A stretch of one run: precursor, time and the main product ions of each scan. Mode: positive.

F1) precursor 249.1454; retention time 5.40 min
| m/z | rel. int. |
|---|---|
| 249.1416 | 100 |
| 129.0510 | 38 |
| 241.1598 | 38 |
| 215.1286 | 35 |
| 209.0333 | 35 |
| 191.9423 | 27 |
| 173.1153 | 24 |

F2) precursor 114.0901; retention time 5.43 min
| m/z | rel. int. |
|---|---|
| 114.0916 | 100 |
| 92.0448 | 21 |
| 94.0449 | 18 |
| 97.0648 | 17 |
| 96.0821 | 15 |

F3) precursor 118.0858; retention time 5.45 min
| m/z | rel. int. |
|---|---|
| 118.0851 | 100 |
| 82.0119 | 20 |

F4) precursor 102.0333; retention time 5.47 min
| m/z | rel. int. |
|---|---|
| 88.0232 | 100 |
| 97.0309 | 59 |
| 84.9545 | 42 |
| 84.9361 | 12 |
| 87.1230 | 12 |

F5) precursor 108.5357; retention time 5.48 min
| m/z | rel. int. |
|---|---|
| 98.5125 | 100 |
| 89.5069 | 39 |
| 87.0024 | 34 |
| 97.0081 | 33 |
| 88.5072 | 31 |
| 98.0152 | 31 |
| 97.5120 | 27 |
| 98.8436 | 9 |

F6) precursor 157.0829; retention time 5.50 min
| m/z | rel. int. |
|---|---|
| 157.0831 | 100 |
| 106.9961 | 39 |
| 115.9570 | 26 |
| 96.8946 | 25 |

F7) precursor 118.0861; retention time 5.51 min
| m/z | rel. int. |
|---|---|
| 118.0853 | 100 |
| 117.9630 | 12 |
| 118.0385 | 9 |
| 117.0557 | 6 |

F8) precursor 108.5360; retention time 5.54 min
| m/z | rel. int. |
|---|---|
| 98.5146 | 100 |
| 97.5120 | 40 |
| 89.5057 | 39 |
| 99.5127 | 35 |
| 98.7704 | 18 |
| 101.0177 | 5 |

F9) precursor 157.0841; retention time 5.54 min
| m/z | rel. int. |
|---|---|
| 157.0829 | 100 |
| 96.9376 | 35 |
| 115.9527 | 34 |
| 110.0591 | 26 |
| 139.9803 | 20 |

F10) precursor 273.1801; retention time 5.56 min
| m/z | rel. int. |
|---|---|
| 273.1787 | 100 |
| 196.0265 | 43 |
| 251.0553 | 36 |
| 245.9159 | 28 |
| 257.1109 | 27 |
| 250.0043 | 26 |
| 107.0660 | 25 |
| 215.1625 | 25 |
| 235.1317 | 24 |
| 257.2448 | 22 |
| 240.9686 | 22 |
| 257.2735 | 22 |
| 212.2331 | 20 |
| 168.1684 | 16 |
| 199.8751 | 3 |

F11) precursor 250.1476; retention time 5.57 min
| m/z | rel. int. |
|---|---|
| 234.1907 | 100 |
| 232.0750 | 92 |
| 241.2402 | 49 |
| 186.9189 | 47 |
| 211.0531 | 46 |
| 85.0626 | 43 |
| 233.1846 | 42 |
| 191.1473 | 41 |
| 115.0063 | 40 |
| 250.1458 | 38 |
| 217.1178 | 37 |
| 138.1003 | 34 |
| 215.1538 | 33 |
| 233.9838 | 33 |
| 231.1552 | 33 |
| 233.1514 | 28 |
| 191.1775 | 20 |
| 193.2336 | 17 |
| 121.0621 | 16 |

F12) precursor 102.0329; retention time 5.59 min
| m/z | rel. int. |
|---|---|
| 79.0167 | 100 |
| 89.0260 | 47 |
| 100.0330 | 43 |
| 97.0277 | 41 |
| 84.9655 | 11 |

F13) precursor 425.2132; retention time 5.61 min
| m/z | rel. int. |
|---|---|
| 425.2150 | 100 |
| 408.8493 | 26 |
| 201.0996 | 21 |
| 323.1246 | 20 |
| 185.0807 | 20 |
| 311.3166 | 19 |
| 183.0686 | 18 |
| 359.2452 | 18 |
| 96.9964 | 16 |
| 333.0194 | 16 |
| 354.3148 | 16 |
| 409.2755 | 15 |
| 339.0286 | 15 |
| 341.2394 | 15 |
| 383.9561 | 14 |
| 114.0872 | 14 |
| 331.0849 | 13 |
| 331.2188 | 13 |
| 365.9303 | 13 |
| 331.0053 | 13 |
| 217.1471 | 13 |
| 321.1015 | 13 |
| 201.9406 | 12 |
| 261.1270 | 12 |
| 379.8728 | 12 |
| 408.3189 | 12 |
| 409.9716 | 11 |
| 117.0836 | 11 |

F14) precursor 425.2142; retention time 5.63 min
| m/z | rel. int. |
|---|---|
| 425.2166 | 100 |
| 380.1013 | 21 |
| 412.9273 | 20 |
| 297.2417 | 20 |
| 293.0715 | 19 |
| 214.0354 | 18 |
| 281.1008 | 18 |
| 91.0520 | 18 |
| 212.8881 | 17 |
| 245.0842 | 16 |
| 372.0402 | 15 |
| 389.2406 | 15 |
| 339.8966 | 15 |
| 400.2763 | 14 |
| 295.1922 | 14 |
| 409.3156 | 14 |
| 228.8848 | 13 |
| 385.0006 | 13 |
| 195.0257 | 12 |
| 141.9985 | 12 |
| 267.0519 | 12 |
| 385.1528 | 10 |
| 334.8357 | 10 |
| 379.1059 | 10 |
| 253.0942 | 9 |
| 382.9516 | 8 |

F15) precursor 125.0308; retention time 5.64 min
| m/z | rel. int. |
|---|---|
| 90.0192 | 100 |

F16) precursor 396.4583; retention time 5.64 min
| m/z | rel. int. |
|---|---|
| 396.4561 | 100 |
| 366.0215 | 33 |
| 115.0766 | 32 |
| 206.9404 | 32 |
| 328.1685 | 30 |
| 337.1131 | 29 |
| 256.1490 | 28 |
| 161.0525 | 26 |
| 203.0240 | 26 |
| 309.2085 | 25 |
| 304.9722 | 24 |
| 254.0312 | 23 |
| 321.1727 | 23 |
| 359.2488 | 22 |
| 377.3275 | 22 |
| 267.1429 | 21 |
| 361.1202 | 21 |
| 326.2841 | 17 |
| 349.1546 | 17 |
| 283.0942 | 15 |
| 293.0204 | 10 |
| 285.1887 | 9 |
| 357.3260 | 8 |

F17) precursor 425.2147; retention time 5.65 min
| m/z | rel. int. |
|---|---|
| 425.2141 | 100 |
| 136.0103 | 28 |
| 401.1877 | 24 |
| 232.1295 | 22 |
| 181.9566 | 21 |
| 422.7451 | 21 |
| 366.1357 | 19 |
| 333.7489 | 19 |
| 423.1744 | 18 |
| 271.1610 | 17 |
| 383.9910 | 16 |
| 421.0015 | 16 |
| 365.1245 | 15 |
| 250.2054 | 15 |
| 137.0859 | 14 |
| 281.0975 | 14 |
| 384.1780 | 12 |
| 324.2261 | 12 |
| 347.0479 | 7 |
| 232.1991 | 5 |

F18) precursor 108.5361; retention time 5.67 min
| m/z | rel. int. |
|---|---|
| 98.5113 | 100 |
| 87.0071 | 22 |
| 75.4927 | 17 |
| 89.5069 | 15 |
| 98.5809 | 11 |
| 100.0171 | 7 |

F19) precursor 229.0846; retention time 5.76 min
| m/z | rel. int. |
|---|---|
| 229.0881 | 100 |
| 151.0482 | 50 |
| 114.0447 | 47 |
| 188.0377 | 38 |
| 162.0000 | 35 |
| 129.0534 | 34 |
| 108.0515 | 32 |
| 152.0368 | 31 |
| 192.9546 | 29 |
| 137.1185 | 27 |
| 205.0117 | 26 |
| 189.1106 | 24 |
| 187.9941 | 21 |
| 205.0317 | 12 |

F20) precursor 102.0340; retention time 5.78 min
| m/z | rel. int. |
|---|---|
| 88.0240 | 100 |
| 97.0271 | 91 |
| 79.0173 | 85 |
| 102.0333 | 56 |
| 84.9618 | 36 |

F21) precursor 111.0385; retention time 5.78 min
| m/z | rel. int. |
|---|---|
| 99.0114 | 100 |
| 88.0236 | 44 |
| 87.0016 | 33 |
| 98.1018 | 31 |
| 105.0107 | 26 |
| 101.1316 | 11 |
| 98.0309 | 5 |

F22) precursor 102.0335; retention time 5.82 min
| m/z | rel. int. |
|---|---|
| 79.0175 | 100 |
| 88.0234 | 92 |
| 97.0273 | 35 |
| 89.0222 | 34 |
| 84.9581 | 16 |

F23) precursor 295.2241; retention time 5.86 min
| m/z | rel. int. |
|---|---|
| 295.2256 | 100 |
| 255.2345 | 15 |
| 248.0059 | 14 |
| 171.1409 | 14 |
| 157.1532 | 13 |
| 271.0857 | 12 |
| 184.0004 | 11 |
| 153.1270 | 11 |
| 243.8812 | 10 |
| 255.1319 | 10 |
| 277.1379 | 10 |
| 287.1998 | 9 |
| 167.0719 | 8 |
| 292.0480 | 8 |
| 133.0634 | 7 |
| 292.7619 | 7 |
| 293.2144 | 7 |
| 171.1696 | 4 |

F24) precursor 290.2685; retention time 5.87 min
| m/z | rel. int. |
|---|---|
| 255.2355 | 100 |
| 256.2328 | 57 |
| 179.0736 | 56 |
| 167.1413 | 40 |
| 230.0834 | 40 |
| 254.0819 | 40 |
| 219.2232 | 38 |
| 149.1361 | 36 |
| 274.3128 | 36 |
| 237.2219 | 32 |
| 171.1383 | 31 |
| 97.0649 | 30 |
| 129.0904 | 30 |
| 155.1386 | 30 |
| 111.0792 | 30 |
| 220.2192 | 29 |
| 239.2250 | 26 |
| 202.0818 | 26 |
| 135.1168 | 25 |
| 249.1904 | 25 |
| 226.9160 | 24 |
| 275.2520 | 24 |
| 243.0344 | 23 |
| 140.1144 | 21 |
| 177.1617 | 21 |
| 273.1090 | 21 |
| 240.1976 | 20 |
| 244.0210 | 20 |

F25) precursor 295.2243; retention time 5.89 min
| m/z | rel. int. |
|---|---|
| 295.2273 | 100 |
| 147.1278 | 41 |
| 219.2171 | 38 |
| 161.0953 | 37 |
| 218.0414 | 36 |
| 251.9347 | 35 |
| 157.0466 | 34 |
| 192.9655 | 31 |
| 237.2182 | 28 |
| 248.0027 | 27 |
| 254.9730 | 27 |
| 265.9094 | 27 |
| 175.0379 | 25 |
| 158.0516 | 25 |
| 252.0325 | 23 |
| 278.8188 | 21 |
| 267.0258 | 17 |
| 182.8668 | 17 |

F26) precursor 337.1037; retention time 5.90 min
| m/z | rel. int. |
|---|---|
| 260.0517 | 100 |
| 180.9684 | 97 |
| 215.1332 | 92 |
| 331.2076 | 80 |
| 220.0244 | 77 |
| 140.0814 | 70 |
| 315.1479 | 70 |
| 297.2484 | 64 |
| 270.8990 | 62 |
| 246.0311 | 58 |
| 290.9990 | 58 |
| 279.0945 | 53 |
| 291.1211 | 53 |
| 275.1595 | 45 |
| 121.0948 | 16 |
| 249.2314 | 9 |

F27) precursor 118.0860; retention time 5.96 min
| m/z | rel. int. |
|---|---|
| 118.0847 | 100 |
| 98.0132 | 19 |

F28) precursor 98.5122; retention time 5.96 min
| m/z | rel. int. |
|---|---|
| 88.0211 | 100 |
| 98.5098 | 28 |

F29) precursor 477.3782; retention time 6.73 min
| m/z | rel. int. |
|---|---|
| 309.2781 | 100 |
| 195.1207 | 81 |
| 89.0584 | 74 |
| 133.0884 | 61 |
| 299.2573 | 60 |
| 339.2226 | 51 |
| 218.0944 | 49 |
| 141.1281 | 47 |
| 111.0750 | 46 |
| 169.1960 | 45 |
| 325.3117 | 44 |
| 181.1638 | 43 |
| 399.2589 | 42 |
| 129.0963 | 41 |
| 87.0451 | 39 |
| 153.1246 | 39 |
| 383.2523 | 38 |
| 133.1139 | 37 |
| 441.2711 | 36 |
| 300.2659 | 36 |
| 417.3262 | 34 |
| 193.0402 | 33 |
| 337.1935 | 33 |
| 245.2293 | 33 |
| 320.1368 | 33 |
| 309.2051 | 32 |
| 325.2750 | 32 |
| 199.1282 | 32 |

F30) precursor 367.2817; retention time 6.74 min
| m/z | rel. int. |
|---|---|
| 367.2826 | 100 |
| 342.8977 | 13 |
| 333.6909 | 12 |
| 297.1595 | 12 |
| 310.2932 | 10 |
| 107.0680 | 9 |
| 365.1321 | 9 |
| 225.1050 | 9 |
| 267.2664 | 8 |
| 343.1812 | 8 |
| 250.3093 | 7 |
| 213.0739 | 6 |
| 364.9992 | 5 |
| 328.7126 | 3 |
| 87.0117 | 2 |
| 363.1178 | 2 |
| 329.8670 | 1 |

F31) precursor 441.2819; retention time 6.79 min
| m/z | rel. int. |
|---|---|
| 441.2813 | 100 |
| 272.9712 | 23 |
| 371.2355 | 21 |
| 240.1577 | 21 |
| 367.1826 | 21 |
| 285.1720 | 19 |
| 164.0968 | 18 |
| 425.1725 | 18 |
| 298.1782 | 17 |
| 239.2313 | 16 |
| 140.0650 | 16 |
| 414.3588 | 16 |
| 87.0414 | 15 |
| 126.0047 | 15 |
| 265.0999 | 14 |
| 357.2246 | 14 |
| 396.7840 | 14 |
| 180.9979 | 13 |
| 439.5074 | 13 |
| 168.0344 | 12 |
| 303.1074 | 12 |
| 313.2066 | 11 |
| 306.9127 | 11 |
| 373.2338 | 11 |
| 309.2680 | 9 |
| 283.2616 | 7 |
| 398.7585 | 7 |
| 439.2491 | 7 |

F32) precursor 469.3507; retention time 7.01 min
| m/z | rel. int. |
|---|---|
| 469.3498 | 100 |
| 340.7039 | 22 |
| 219.1234 | 19 |
| 267.0913 | 19 |
| 446.5208 | 19 |
| 426.7362 | 18 |
| 443.3171 | 18 |
| 267.1725 | 18 |
| 402.6829 | 18 |
| 418.2573 | 18 |
| 409.9480 | 17 |
| 451.3626 | 17 |
| 261.7638 | 16 |
| 434.0651 | 16 |
| 391.2480 | 16 |
| 412.3020 | 16 |
| 212.9523 | 15 |
| 133.0842 | 15 |
| 365.9498 | 15 |
| 376.1665 | 14 |
| 282.1288 | 14 |
| 226.9343 | 13 |
| 177.1143 | 12 |
| 267.2505 | 12 |
| 343.2221 | 12 |
| 369.2086 | 12 |
| 235.9802 | 12 |
| 448.1522 | 12 |

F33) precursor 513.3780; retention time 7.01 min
| m/z | rel. int. |
|---|---|
| 513.3769 | 100 |
| 221.1468 | 14 |
| 283.2604 | 10 |
| 288.1815 | 10 |
| 255.1354 | 10 |
| 133.0852 | 9 |
| 89.0591 | 9 |
| 284.2699 | 9 |
| 155.0967 | 8 |
| 193.7759 | 8 |
| 338.8606 | 8 |
| 351.9952 | 8 |
| 146.0954 | 7 |
| 164.1021 | 7 |
| 321.2409 | 7 |
| 178.1185 | 7 |
| 144.0792 | 7 |
| 240.1487 | 7 |
| 243.1494 | 7 |
| 236.9738 | 7 |
| 280.1654 | 7 |
| 511.2487 | 7 |
| 166.0868 | 7 |
| 187.0089 | 6 |
| 471.2527 | 6 |
| 401.1604 | 6 |
| 497.3426 | 6 |
| 498.0921 | 6 |

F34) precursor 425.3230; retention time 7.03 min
| m/z | rel. int. |
|---|---|
| 425.3259 | 100 |
| 125.0360 | 22 |
| 226.9524 | 21 |
| 241.1974 | 21 |
| 233.1244 | 20 |
| 237.9235 | 20 |
| 393.2167 | 19 |
| 423.2200 | 19 |
| 383.8280 | 19 |
| 324.7387 | 18 |
| 293.8689 | 18 |
| 239.1578 | 18 |
| 404.0164 | 18 |
| 177.0958 | 16 |
| 167.1415 | 14 |
| 297.0742 | 14 |
| 325.2727 | 14 |
| 313.1754 | 13 |
| 337.1940 | 13 |
| 303.1909 | 13 |
| 358.9066 | 12 |
| 385.8443 | 9 |
| 306.9374 | 7 |
| 281.1280 | 6 |
| 396.4163 | 6 |

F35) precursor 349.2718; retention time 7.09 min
| m/z | rel. int. |
|---|---|
| 349.2709 | 100 |
| 177.9089 | 35 |
| 321.8646 | 29 |
| 347.3224 | 26 |
| 261.9953 | 26 |
| 327.1289 | 26 |
| 289.0257 | 25 |
| 170.9565 | 24 |
| 332.0517 | 22 |
| 333.1612 | 14 |
| 322.2285 | 13 |
| 268.9105 | 12 |
| 307.2299 | 7 |

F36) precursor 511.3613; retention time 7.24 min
| m/z | rel. int. |
|---|---|
| 511.3597 | 100 |
| 309.2753 | 50 |
| 283.2651 | 47 |
| 310.2830 | 36 |
| 474.3861 | 33 |
| 177.1088 | 27 |
| 476.3193 | 22 |
| 401.2276 | 21 |
| 456.2048 | 21 |
| 309.3729 | 20 |
| 121.0992 | 19 |
| 239.2382 | 19 |
| 427.9193 | 18 |
| 189.1680 | 18 |
| 189.0368 | 17 |
| 165.1630 | 17 |
| 441.0967 | 16 |
| 452.2475 | 16 |
| 203.1062 | 16 |
| 305.2571 | 16 |
| 89.0626 | 16 |
| 302.1632 | 16 |
| 349.3145 | 16 |
| 469.3750 | 16 |
| 195.1257 | 15 |
| 509.3126 | 15 |
| 349.1807 | 15 |
| 327.2113 | 14 |

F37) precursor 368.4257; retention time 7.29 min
| m/z | rel. int. |
|---|---|
| 368.4232 | 100 |
| 197.0631 | 27 |
| 125.0312 | 20 |
| 147.1736 | 19 |
| 107.9647 | 18 |
| 366.1354 | 16 |
| 303.1798 | 15 |
| 324.1830 | 14 |
| 172.0288 | 13 |
| 355.0633 | 11 |
| 138.9917 | 11 |
| 365.9072 | 10 |

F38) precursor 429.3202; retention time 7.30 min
| m/z | rel. int. |
|---|---|
| 429.3216 | 100 |
| 229.1783 | 62 |
| 203.1515 | 36 |
| 127.1110 | 36 |
| 249.1562 | 34 |
| 201.1504 | 33 |
| 275.1753 | 33 |
| 285.2122 | 30 |
| 244.9628 | 29 |
| 255.2303 | 28 |
| 339.2885 | 28 |
| 339.3324 | 28 |
| 413.3104 | 28 |
| 187.0005 | 27 |
| 244.0334 | 27 |
| 309.2809 | 27 |
| 103.0721 | 27 |
| 109.0997 | 27 |
| 362.9245 | 27 |
| 286.2068 | 25 |
| 236.1051 | 24 |
| 257.1650 | 23 |
| 155.1423 | 22 |
| 225.1795 | 21 |
| 388.8329 | 20 |
| 202.1525 | 20 |
| 255.1954 | 19 |
| 373.2798 | 19 |

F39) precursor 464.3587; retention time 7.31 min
| m/z | rel. int. |
|---|---|
| 309.2787 | 100 |
| 429.3591 | 43 |
| 265.2519 | 24 |
| 311.2920 | 20 |
| 155.1460 | 17 |
| 327.2865 | 15 |
| 430.3589 | 15 |
| 447.3692 | 15 |
| 399.8628 | 13 |
| 328.8062 | 12 |
| 253.1891 | 12 |
| 97.0629 | 12 |
| 189.9672 | 12 |
| 191.1445 | 11 |
| 312.1028 | 11 |
| 462.4551 | 11 |
| 207.1121 | 10 |
| 405.1635 | 10 |
| 103.0721 | 10 |
| 307.3620 | 10 |
| 229.1797 | 10 |
| 310.2792 | 10 |
| 266.2566 | 9 |
| 401.2395 | 9 |
| 247.2458 | 9 |
| 251.1592 | 9 |
| 151.1458 | 8 |
| 329.0442 | 7 |

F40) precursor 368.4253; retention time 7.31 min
| m/z | rel. int. |
|---|---|
| 368.4267 | 100 |
| 334.2757 | 10 |
| 322.6673 | 9 |
| 324.0006 | 9 |
| 135.1214 | 8 |
| 157.0810 | 8 |
| 261.9629 | 7 |
| 326.0148 | 7 |
| 169.0615 | 7 |
| 285.0376 | 7 |
| 256.2891 | 4 |
| 337.1971 | 4 |
| 365.1511 | 2 |

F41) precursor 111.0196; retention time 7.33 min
| m/z | rel. int. |
|---|---|
| 100.0311 | 100 |
| 109.0126 | 100 |
| 100.0152 | 83 |
| 98.0113 | 76 |
| 87.0007 | 22 |

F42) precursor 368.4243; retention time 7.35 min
| m/z | rel. int. |
|---|---|
| 368.4250 | 100 |
| 215.9828 | 15 |
| 303.9596 | 14 |
| 164.9205 | 14 |
| 311.2607 | 12 |
| 352.1628 | 10 |
| 136.1263 | 9 |
| 123.1138 | 7 |
| 329.3294 | 7 |

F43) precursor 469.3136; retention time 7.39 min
| m/z | rel. int. |
|---|---|
| 469.3141 | 100 |
| 373.2258 | 12 |
| 87.0487 | 12 |
| 245.0685 | 12 |
| 123.1136 | 12 |
| 209.1253 | 10 |
| 254.0913 | 10 |
| 449.9670 | 9 |
| 109.0996 | 9 |
| 175.0300 | 9 |
| 408.2825 | 8 |
| 304.1117 | 8 |
| 327.1967 | 8 |
| 372.2279 | 8 |
| 265.7441 | 8 |
| 339.8158 | 7 |
| 210.1356 | 7 |
| 315.8083 | 7 |
| 133.1046 | 7 |
| 332.9683 | 6 |
| 182.9259 | 6 |
| 331.8375 | 6 |
| 412.9110 | 6 |
| 465.6539 | 5 |
| 409.3315 | 3 |
| 287.9818 | 3 |
| 350.9361 | 3 |

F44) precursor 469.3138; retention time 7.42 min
| m/z | rel. int. |
|---|---|
| 469.3105 | 100 |
| 87.0450 | 21 |
| 323.2030 | 21 |
| 433.0336 | 20 |
| 257.2287 | 18 |
| 297.1628 | 17 |
| 109.0976 | 16 |
| 155.1410 | 15 |
| 374.3674 | 14 |
| 204.9405 | 14 |
| 225.0153 | 12 |
| 275.1826 | 12 |
| 431.1616 | 12 |
| 406.2805 | 12 |
| 467.5348 | 12 |
| 384.2558 | 11 |
| 245.1526 | 10 |
| 333.2115 | 10 |
| 421.3604 | 10 |
| 414.2128 | 10 |
| 252.9644 | 9 |
| 466.3062 | 9 |
| 373.2258 | 7 |
| 305.2013 | 4 |
| 225.8720 | 2 |
| 450.8193 | 2 |

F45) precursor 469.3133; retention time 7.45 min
| m/z | rel. int. |
|---|---|
| 469.3159 | 100 |
| 127.1112 | 13 |
| 442.2290 | 10 |
| 325.1995 | 10 |
| 131.0735 | 9 |
| 285.2660 | 9 |
| 303.2146 | 9 |
| 467.1913 | 9 |
| 273.2701 | 7 |
| 310.2197 | 7 |
| 299.1677 | 6 |
| 89.0579 | 6 |
| 229.1827 | 6 |
| 297.1675 | 6 |
| 438.2039 | 5 |
| 155.1436 | 5 |
| 382.3412 | 5 |
| 451.3643 | 5 |
| 109.0961 | 5 |
| 95.0840 | 5 |
| 465.7315 | 5 |
| 283.2616 | 4 |
| 355.1648 | 4 |
| 365.7783 | 4 |
| 235.9494 | 4 |
| 462.0064 | 4 |
| 227.0599 | 4 |
| 463.8242 | 4 |

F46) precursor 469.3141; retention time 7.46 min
| m/z | rel. int. |
|---|---|
| 469.3144 | 100 |
| 297.1655 | 7 |
| 131.0713 | 6 |
| 212.0161 | 5 |
| 304.2247 | 5 |
| 467.7976 | 5 |
| 87.0433 | 4 |
| 303.2114 | 4 |
| 201.0659 | 4 |
| 326.2134 | 4 |
| 417.3427 | 4 |
| 303.9908 | 4 |
| 284.2597 | 4 |
| 300.3725 | 4 |
| 415.3226 | 4 |
| 446.8062 | 4 |
| 325.1994 | 4 |
| 283.2621 | 4 |
| 431.3214 | 4 |
| 133.0841 | 4 |
| 395.2610 | 4 |
| 289.8813 | 4 |
| 309.2122 | 3 |
| 317.9000 | 3 |
| 182.9853 | 3 |
| 377.8763 | 3 |
| 467.2817 | 3 |
| 127.1136 | 3 |

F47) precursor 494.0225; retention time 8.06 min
| m/z | rel. int. |
|---|---|
| 188.1688 | 100 |
| 485.4958 | 92 |
| 471.0135 | 82 |
| 210.1917 | 79 |
| 161.0981 | 71 |
| 144.1264 | 70 |
| 321.3444 | 69 |
| 484.5403 | 67 |
| 229.2599 | 66 |
| 131.1165 | 65 |
| 351.8255 | 64 |
| 481.4216 | 64 |
| 89.0925 | 63 |
| 133.1331 | 63 |
| 362.3343 | 63 |
| 343.2961 | 61 |
| 376.9019 | 61 |
| 362.8530 | 60 |
| 177.1726 | 59 |
| 97.1357 | 58 |
| 232.2006 | 57 |
| 179.1579 | 56 |
| 300.3349 | 56 |
| 373.8393 | 56 |
| 351.3408 | 55 |
| 486.0098 | 55 |
| 490.8307 | 54 |
| 289.2707 | 53 |

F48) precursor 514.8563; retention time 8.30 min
| m/z | rel. int. |
|---|---|
| 311.2955 | 100 |
| 312.2983 | 55 |
| 506.8432 | 28 |
| 309.2259 | 20 |
| 296.2451 | 19 |
| 311.3586 | 17 |
| 185.0779 | 16 |
| 484.3140 | 16 |
| 503.8580 | 15 |
| 504.8581 | 15 |
| 177.1087 | 15 |
| 473.8059 | 15 |
| 506.3373 | 15 |
| 133.0827 | 14 |
| 259.1151 | 14 |
| 163.1507 | 14 |
| 283.1678 | 14 |
| 333.1934 | 14 |
| 379.2220 | 14 |
| 502.7965 | 14 |
| 155.0964 | 13 |
| 204.1018 | 13 |
| 134.0881 | 13 |
| 232.8599 | 13 |
| 313.2976 | 13 |
| 471.2907 | 12 |
| 166.0814 | 12 |
| 167.1412 | 12 |

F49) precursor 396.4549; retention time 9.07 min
| m/z | rel. int. |
|---|---|
| 396.4570 | 100 |
| 394.3501 | 13 |
| 368.6967 | 4 |
| 265.1874 | 4 |
| 267.2666 | 4 |
| 322.2534 | 4 |
| 302.8273 | 3 |
| 175.0171 | 3 |
| 95.0871 | 3 |
| 226.9492 | 3 |
| 375.1915 | 3 |
| 268.0928 | 3 |
| 324.2550 | 3 |
| 259.1136 | 3 |
| 391.7946 | 3 |
| 241.2188 | 2 |
| 350.8360 | 2 |
| 364.7906 | 2 |
| 367.1904 | 2 |
| 353.2307 | 2 |
| 352.7862 | 2 |
| 262.0403 | 2 |
| 270.1408 | 2 |
| 257.8990 | 2 |
| 220.1663 | 1 |
| 216.1027 | 1 |
| 220.1899 | 1 |

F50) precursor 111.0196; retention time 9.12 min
| m/z | rel. int. |
|---|---|
| 97.0101 | 100 |
| 109.0167 | 82 |
| 100.0092 | 71 |
| 98.0034 | 55 |
| 100.8659 | 21 |
| 99.8542 | 19 |

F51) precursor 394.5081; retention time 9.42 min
| m/z | rel. int. |
|---|---|
| 323.3911 | 100 |
| 322.3839 | 69 |
| 227.0404 | 34 |
| 324.4023 | 34 |
| 251.2679 | 30 |
| 384.7296 | 26 |
| 351.3338 | 21 |
| 121.0374 | 21 |
| 250.2652 | 21 |
| 237.2422 | 20 |
| 313.3427 | 20 |
| 230.2353 | 20 |
| 177.0439 | 19 |
| 357.3976 | 19 |
| 314.1312 | 18 |
| 339.3656 | 17 |
| 91.0116 | 17 |
| 329.9916 | 17 |
| 188.8711 | 16 |
| 379.9823 | 16 |
| 224.7649 | 15 |
| 282.3378 | 15 |
| 315.9381 | 14 |
| 173.1996 | 14 |
| 375.4262 | 14 |
| 388.8632 | 14 |

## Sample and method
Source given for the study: Homo sapiens
MS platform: maXis
Method: UPLC-Q-TOF maXis positive mode
Material: personal beauty product
Project: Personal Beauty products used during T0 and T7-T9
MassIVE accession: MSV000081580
